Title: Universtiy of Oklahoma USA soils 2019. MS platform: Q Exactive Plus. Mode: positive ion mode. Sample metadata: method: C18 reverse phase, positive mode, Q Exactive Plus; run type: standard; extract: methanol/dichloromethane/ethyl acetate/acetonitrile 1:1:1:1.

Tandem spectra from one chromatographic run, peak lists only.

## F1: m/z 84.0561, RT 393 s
56.050 73
61.887 3
84.056 100

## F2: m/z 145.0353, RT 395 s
62.930 15
78.997 8
84.960 3
97.008 14
103.956 4
104.009 4
121.966 33
122.019 100
145.035 22

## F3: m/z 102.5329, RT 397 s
56.965 100
70.013 7
79.018 36
88.024 16

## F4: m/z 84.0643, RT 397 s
56.050 100

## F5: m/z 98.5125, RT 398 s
56.965 100
57.045 5

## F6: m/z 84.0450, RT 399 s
56.050 19
84.045 100

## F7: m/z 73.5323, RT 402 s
56.050 100
57.034 20
70.104 84

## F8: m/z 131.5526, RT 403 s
69.071 5
78.998 4
80.993 3
86.097 100
97.008 10
99.004 53
120.024 3
122.019 96

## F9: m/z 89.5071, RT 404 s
61.029 9
65.995 6
72.045 8
72.081 100

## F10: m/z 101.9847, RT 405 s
56.965 100
70.013 12
79.018 45
88.024 21

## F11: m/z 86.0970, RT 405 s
69.034 7
69.070 26
86.097 100

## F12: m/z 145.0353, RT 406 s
60.987 4
62.930 19
78.998 6
84.960 4
97.008 15
103.956 5
104.009 4
121.966 46
122.019 100
145.035 25

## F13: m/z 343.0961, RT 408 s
56.965 65
129.022 11
131.038 18
147.033 15
149.048 32
167.059 8
172.065 9
179.002 3
181.017 9
197.012 24
215.023 6
235.064 13
253.074 81
261.043 7
271.085 33
276.091 15
279.053 48
294.101 7
297.064 100
302.070 26
315.074 4
320.080 23

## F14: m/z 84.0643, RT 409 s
56.050 100
57.937 6
71.891 8
71.894 8

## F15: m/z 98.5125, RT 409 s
56.965 100
57.045 6
70.066 3

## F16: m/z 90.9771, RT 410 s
53.093 13
56.948 14
65.039 100
70.617 85

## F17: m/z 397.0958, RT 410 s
56.966 18
91.055 100
147.034 3
149.048 6
197.012 3
235.062 3
253.073 18
271.085 10
279.054 11
297.065 21
302.070 5
397.095 21

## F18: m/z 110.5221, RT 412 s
56.965 11
60.045 5
69.045 8
72.937 8
77.999 13
79.018 3
87.004 100
88.005 21
88.024 12
90.948 4
96.010 13
97.010 12
97.029 3
99.014 5

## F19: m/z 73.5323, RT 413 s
56.050 100
58.292 18
61.547 17
69.607 17
71.878 22

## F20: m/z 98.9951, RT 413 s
56.966 100
71.050 29
81.045 24
96.060 18

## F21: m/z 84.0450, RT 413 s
56.003 1
56.050 20
56.921 1
84.045 100

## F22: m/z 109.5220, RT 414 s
69.045 4
72.938 6
77.999 12
86.007 4
87.004 100
90.948 4
96.010 13
98.014 4

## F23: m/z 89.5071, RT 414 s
61.029 9
72.045 8
72.081 100

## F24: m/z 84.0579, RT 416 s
56.050 52
84.056 100

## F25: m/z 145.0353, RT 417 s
62.930 28
78.998 5
84.960 6
97.008 11
103.956 8
121.966 62
122.019 100
145.035 22

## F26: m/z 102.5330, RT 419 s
56.965 100
70.013 9
79.018 40
88.024 22

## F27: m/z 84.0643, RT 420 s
56.050 100
71.892 11

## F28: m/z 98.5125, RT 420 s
56.965 100
57.045 11
70.066 3

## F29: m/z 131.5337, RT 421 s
69.071 4
86.097 100
97.008 4
99.004 26
122.019 52

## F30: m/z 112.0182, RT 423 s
52.916 5
56.965 25
61.040 7
70.894 8
70.897 12
77.013 38
79.997 6
86.019 15
89.002 100
98.008 71
100.011 9
100.030 6
